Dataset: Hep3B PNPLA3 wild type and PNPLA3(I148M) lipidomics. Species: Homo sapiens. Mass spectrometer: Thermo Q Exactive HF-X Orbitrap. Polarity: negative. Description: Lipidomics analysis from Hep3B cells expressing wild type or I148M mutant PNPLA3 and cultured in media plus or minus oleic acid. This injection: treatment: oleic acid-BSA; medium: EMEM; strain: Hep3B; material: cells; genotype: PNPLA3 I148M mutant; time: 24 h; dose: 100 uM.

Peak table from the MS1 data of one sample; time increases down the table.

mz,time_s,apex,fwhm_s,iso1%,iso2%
473.2822,593,2.2e5,11,-,-
1572.0827,593,1.9e5,5,64,-
1790.0546,593,1.8e5,5,134,-
727.5995,593,1.8e5,7,-,-
1081.4785,593,1.7e5,8,83,-
729.6137,593,1.4e5,9,-,-
728.6023,593,1.4e5,4,-,-
455.4106,593,1.3e5,8,-,-
220.8833,593,1.1e5,7,-,-
829.5926,593,1.0e5,16,-,-
1155.4819,593,1.0e5,6,-,-
302.8303,593,8.3e4,12,-,-
901.5787,593,7.1e4,12,-,-
409.3110,593,6.4e4,15,-,-
299.9188,594,2.7e5,36,-,-
891.2369,594,2.1e5,6,-,-
875.9319,594,2.0e5,6,-,-
883.0573,594,2.0e5,8,-,-
967.4955,594,1.5e5,7,71,-
743.5945,594,1.2e5,8,67,-
1149.4649,594,1.0e5,6,-,-
220.8892,594,1.0e5,7,-,-
210.8835,594,1.0e5,15,-,-
743.6320,594,8.4e4,9,-,-
221.1346,594,8.3e4,7,-,-
935.5462,594,8.1e4,9,-,-
681.6137,594,7.8e4,4,-,-
876.9182,594,7.5e4,7,-,-
841.6282,595,1.1e5,8,-,-
297.1621,595,8.4e4,12,-,-
1087.4947,596,2.0e5,10,81,-
481.3319,596,1.5e5,12,-,-
922.6093,596,7.9e4,6,-,-
783.5877,597,4.6e4,8,-,-
836.5431,598,1.6e5,15,46,-
910.5039,598,1.1e5,6,-,-
384.9351,598,8.1e4,26,-,-
804.4794,598,7.0e4,5,-,-
820.5695,598,4.7e4,8,-,-
710.4779,598,4.5e4,7,-,-
401.0823,598,4.0e4,9,-,-
763.5614,598,2.3e5,9,46,-
775.6174,598,4.7e4,7,-,-
718.4818,599,2.9e5,7,-,-
787.5103,599,1.2e5,9,-,-
869.5326,599,7.1e4,17,-,-
329.0323,600,9.5e4,14,-,-
316.9476,600,5.6e4,21,-,-
226.9655,600,4.1e4,14,-,-
712.4926,601,3.3e5,9,44,-
1297.7626,601,1.5e5,11,74,31
749.5715,601,6.3e4,9,-,-
275.0763,601,4.6e4,18,-,-
232.9862,602,8.1e4,24,-,-
233.9302,602,5.5e4,30,-,-
529.3896,603,9.3e4,7,-,-
297.1528,603,7.8e4,29,-,-
862.5557,604,1.6e5,11,46,-
748.4870,604,1.1e5,4,-,-
927.5220,604,9.2e4,7,65,-
1110.6939,604,7.8e4,14,43,-
738.5205,604,6.4e4,7,-,-
736.5865,604,5.9e4,14,-,-
815.5617,604,4.3e4,13,-,-
809.5622,604,4.3e4,6,-,-
868.5320,605,1.1e5,33,-,-
785.5346,605,1.1e5,8,-,-
749.4910,605,8.3e4,4,-,-
730.5474,605,7.6e4,8,65,-
876.5006,605,5.1e4,8,-,-
791.6137,605,4.4e4,17,-,-
430.0687,605,4.1e4,14,-,-
848.4664,605,3.9e4,9,-,-
333.0954,605,3.9e4,11,-,-
780.4798,606,8.0e4,11,55,-
898.4820,606,6.6e4,8,70,-
966.4703,606,4.7e4,6,-,-
769.5037,607,1.6e5,6,43,-
236.9297,607,6.1e4,25,-,-
861.5898,607,4.1e4,12,-,-
234.9290,607,3.9e4,13,-,-
486.9967,608,4.6e4,11,-,-
243.1599,608,3.9e4,9,-,-
807.5021,608,7.8e4,7,-,-
1063.6907,608,7.7e4,9,-,-
1272.6290,608,7.5e4,11,94,-
1198.6253,608,6.4e4,9,-,-
1085.6590,608,6.2e4,9,75,-
218.8775,608,6.0e4,14,-,-
1028.5072,608,4.7e4,12,-,-
830.5959,608,4.6e4,15,-,-
780.5173,608,4.5e4,13,-,-
304.9139,608,4.2e4,17,-,-
796.5191,609,2.3e5,13,-,-
1204.6421,609,1.8e5,8,65,31
1058.6401,609,1.7e5,7,45,37
1109.6943,609,1.1e5,12,-,-
954.5021,609,6.2e4,8,-,-
744.4977,609,6.0e4,8,-,-
657.4754,609,4.3e4,14,-,-
409.3110,609,3.7e4,9,-,-
960.5193,610,1.0e5,14,-,-
878.5772,610,9.8e4,13,-,-
901.5442,610,8.3e4,5,-,-
1152.6260,610,7.3e4,11,94,-
1848.2053,610,6.9e4,4,114,-
239.0922,610,5.7e4,25,-,-
1220.6094,610,4.4e4,8,-,-
892.5327,611,2.5e5,14,50,-
204.9398,611,4.0e4,17,-,-
804.5738,611,3.7e4,14,-,-
302.8325,612,4.0e4,8,-,-
719.5355,613,4.8e4,22,-,-
895.5346,614,1.7e5,7,63,-
721.5024,614,9.4e4,8,41,-
813.4896,614,7.0e4,3,-,-
1054.5226,614,6.0e4,5,-,-
871.5338,615,2.7e5,8,54,-
790.5369,616,1.1e5,13,-,-
986.5346,616,1.1e5,9,66,-
872.4667,616,9.6e4,8,49,-
527.4665,616,5.1e4,19,-,-
511.4733,616,4.0e4,10,-,-
430.0688,616,3.8e4,5,-,-
918.5479,616,3.0e5,12,49,-
804.4795,616,2.9e5,7,37,25
482.3357,616,3.6e4,9,-,-
239.1285,616,3.6e4,18,-,-
866.4495,617,5.6e4,5,-,-
203.0596,617,4.2e4,25,-,-
907.6196,618,2.0e5,19,38,-
708.5181,618,8.2e4,12,-,-
791.5416,618,7.6e4,9,-,-
644.4650,618,7.1e4,5,-,-
674.4761,618,6.8e4,10,-,-
619.4666,618,6.2e4,25,-,-
264.9343,618,5.2e4,11,-,-
359.0708,618,5.0e4,14,-,-
797.6870,619,7.3e4,6,-,-
297.2433,619,4.3e4,27,-,-
356.1441,619,3.9e4,8,-,-
966.4700,621,1.1e5,7,66,-
1028.4394,621,8.2e4,6,-,-
211.0970,621,5.1e4,25,-,-
720.5900,622,2.4e5,13,-,-
960.4534,622,1.0e5,8,-,-
736.5829,622,8.8e4,12,-,-
762.8942,622,8.1e4,5,-,-
551.4794,622,4.9e4,21,-,-
898.4824,623,2.7e5,7,60,-
694.4822,623,2.3e5,9,48,-
892.4656,623,1.4e5,8,-,-
721.5854,624,2.2e5,13,-,-
815.5066,624,1.1e5,10,-,-
684.5021,624,6.4e4,9,-,-
686.4768,625,1.1e5,13,-,-
877.5791,625,1.1e5,12,-,-
1537.0468,625,7.9e4,4,-,-
830.5950,625,8.5e4,12,-,-
701.6149,625,6.8e4,7,-,-
724.4928,626,3.0e5,6,43,-
951.5224,626,2.6e5,6,46,-
727.6455,626,2.2e5,19,-,-
508.4727,626,1.9e5,6,-,-
815.6511,626,1.7e5,15,52,-
544.4500,626,1.0e5,6,-,-
722.5875,626,9.5e4,12,-,-
474.2858,626,9.0e4,12,-,-
840.5686,626,8.9e4,7,-,-
1019.5098,626,7.6e4,4,-,-
495.4783,626,7.3e4,13,-,-
315.2538,626,6.4e4,6,-,-
764.6031,626,5.8e4,9,-,-
312.1716,626,4.8e4,6,-,-
571.4691,627,1.2e5,7,-,-
839.6153,627,1.1e5,13,-,-
221.1542,627,7.8e4,21,-,-
302.8285,627,7.1e4,13,-,-
202.9284,627,5.7e4,7,-,-
823.6237,628,1.9e5,10,-,-
699.6171,628,1.3e5,12,-,-
728.6035,628,9.4e4,11,-,-
232.9862,628,8.0e4,4,-,-
702.5083,628,7.4e4,15,-,-
833.5174,628,5.2e4,4,-,-
953.5364,629,2.8e5,6,54,-
713.4957,629,1.9e5,7,-,-
1458.1484,629,9.9e4,9,-,-
841.6282,629,8.5e4,10,-,-
297.1529,629,7.2e4,4,-,-
859.5869,630,3.3e5,13,64,21
383.3529,630,3.2e5,8,31,-
735.5805,630,1.5e5,19,-,-
812.5850,630,1.4e5,8,-,-
453.4310,630,1.3e5,21,-,-
397.3684,630,1.3e5,61,-,-
977.4956,630,1.1e5,11,-,-
1660.0826,630,9.6e4,6,-,-
313.2385,630,8.3e4,12,-,-
248.9525,630,7.6e4,12,-,-
